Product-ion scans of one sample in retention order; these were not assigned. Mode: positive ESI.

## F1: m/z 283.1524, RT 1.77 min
55.0547 0.02
57.0373 0.01
73.0287 0.02
89.0598 0.04
93.0700 0.02
95.0853 0.02
99.0443 0.04
133.0862 0.03
142.1230 0.03
145.1013 0.02
149.9176 0.02
150.0864 0.02
153.0661 0.02
172.9554 0.02
191.0714 0.02
205.0617 0.03
216.7574 0.02
239.1497 0.03
265.1413 0.04
283.1518 1.00

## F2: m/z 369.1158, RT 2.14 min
70.0655 0.38
72.0811 0.24
81.0691 0.10
84.0809 0.34
86.0966 0.16
87.0554 0.13
101.0597 0.31
112.0872 0.10
116.0708 0.37
125.0008 0.10
129.1021 0.12
130.0865 0.16
145.0863 0.12
156.8089 0.10
157.9317 0.09
164.0706 0.11
194.1177 0.22
209.1291 0.15
215.1392 0.14
234.1119 0.11
236.1277 0.15
252.1233 0.13
254.1387 0.27
282.8256 0.11
288.1230 0.12
318.9834 0.11
369.1145 1.00

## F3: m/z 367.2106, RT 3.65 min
59.0609 0.07
60.0562 0.07
67.0546 0.09
81.0700 0.06
81.9067 0.06
91.8893 0.07
91.8918 0.11
93.0700 0.08
95.0492 0.08
95.0856 0.14
99.0444 0.10
107.0856 0.07
109.0651 0.14
109.1014 0.11
111.0806 0.12
121.0650 0.07
121.1014 0.12
133.1013 0.11
137.0966 0.11
147.1171 0.08
149.0601 0.07
149.0970 0.10
150.0915 0.08
155.1668 0.07
161.0962 0.09
165.0913 0.12
175.1121 0.06
180.1024 0.19
181.0859 0.06
182.1184 0.09
251.0933 0.07
260.1366 0.07
315.1945 0.07
331.1901 0.13
332.2223 0.12
367.2100 1.00

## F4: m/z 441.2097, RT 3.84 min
59.0497 0.17
67.0547 0.07
69.0703 0.06
70.0656 0.07
79.0545 0.07
81.0702 0.13
83.0858 0.10
85.0651 0.09
93.0701 0.09
95.0493 0.08
95.0857 0.17
99.0806 0.07
107.0857 0.13
109.1015 0.11
111.0808 0.08
113.0597 0.06
125.0965 0.09
127.1122 0.07
133.1013 0.09
135.1172 0.08
149.0961 0.07
151.1120 0.06
153.0916 0.07
157.0865 0.06
157.1015 0.06
159.1170 0.06
161.1326 0.07
167.1070 0.08
175.1127 0.07
197.0790 0.13
211.0946 0.12
211.1487 0.07
253.1048 0.12
267.1210 0.12
389.2335 0.07
441.2102 1.00

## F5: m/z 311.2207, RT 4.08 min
67.0546 0.07
69.0702 0.07
81.0701 0.07
93.0699 0.06
95.0856 0.12
99.0443 0.07
107.0857 0.08
109.0650 0.05
109.1014 0.08
113.0965 0.04
119.0858 0.06
121.1012 0.05
123.0805 0.09
123.1169 0.04
125.0963 0.06
127.0755 0.07
127.1120 0.07
133.1016 0.07
135.1172 0.05
137.0966 0.05
147.1169 0.08
149.0961 0.04
155.1069 0.07
162.9704 0.09
163.1118 0.04
163.9736 0.06
165.1277 0.06
167.1066 0.04
173.1329 0.04
177.1281 0.05
248.9007 0.05
275.2013 0.09
277.2162 0.04
280.0369 0.07
293.2108 0.07
311.2195 1.00

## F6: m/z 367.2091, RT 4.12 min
59.8984 0.06
67.0547 0.08
81.0702 0.14
89.0602 0.08
90.9768 0.17
93.0702 0.13
95.0858 0.07
99.0444 0.09
114.8709 0.06
119.0861 0.14
120.1087 0.06
121.1014 0.08
123.0810 0.12
132.0120 0.19
133.1015 0.09
145.1022 0.09
177.0557 0.08
254.2396 0.08
282.7578 0.08
283.8464 0.07
297.1855 0.11
331.1900 0.09
333.2056 0.12
367.2091 1.00

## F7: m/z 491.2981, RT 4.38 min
61.9378 0.06
67.0547 0.11
79.0546 0.09
81.0702 0.16
91.8902 0.09
91.8927 0.10
93.0701 0.11
95.0495 0.08
95.0856 0.12
98.1278 0.06
109.1014 0.10
119.0860 0.10
121.1013 0.09
125.0963 0.08
133.0654 0.09
133.1014 0.08
141.0913 0.07
145.1019 0.13
147.1171 0.08
149.0961 0.10
157.1012 0.07
161.1325 0.07
165.0912 0.09
191.1936 0.09
213.1644 0.07
253.1426 0.08
263.1617 0.13
293.8999 0.08
330.9115 0.07
337.0039 0.07
357.0589 0.07
370.6729 0.07
407.8955 0.08
425.0470 0.10
433.0572 0.07
491.2983 1.00

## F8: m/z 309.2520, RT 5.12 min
59.9699 0.04
69.0702 0.04
71.0860 0.05
72.0660 0.04
80.9481 0.05
81.0702 0.08
83.0857 0.06
90.0265 0.05
90.9767 0.09
91.8920 0.05
95.0859 0.04
96.9119 0.04
97.1012 0.07
107.0856 0.05
121.1014 0.07
125.0966 0.05
193.0858 0.05
291.2806 0.07
293.2121 0.08
309.2516 1.00

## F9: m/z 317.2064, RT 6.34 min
62.9725 0.03
62.9822 0.05
65.9469 0.04
89.0600 0.04
90.9768 0.10
91.8904 0.05
91.8928 0.05
97.1014 0.04
155.1923 0.04
226.2442 0.04
252.1496 0.05
257.1998 0.05
317.2065 1.00

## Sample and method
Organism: Homo sapiens
Mass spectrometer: Q Exactive
Study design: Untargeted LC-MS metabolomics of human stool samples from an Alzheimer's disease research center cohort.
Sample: material: stool
Title: U19 Stanford ADRC Samples
Repository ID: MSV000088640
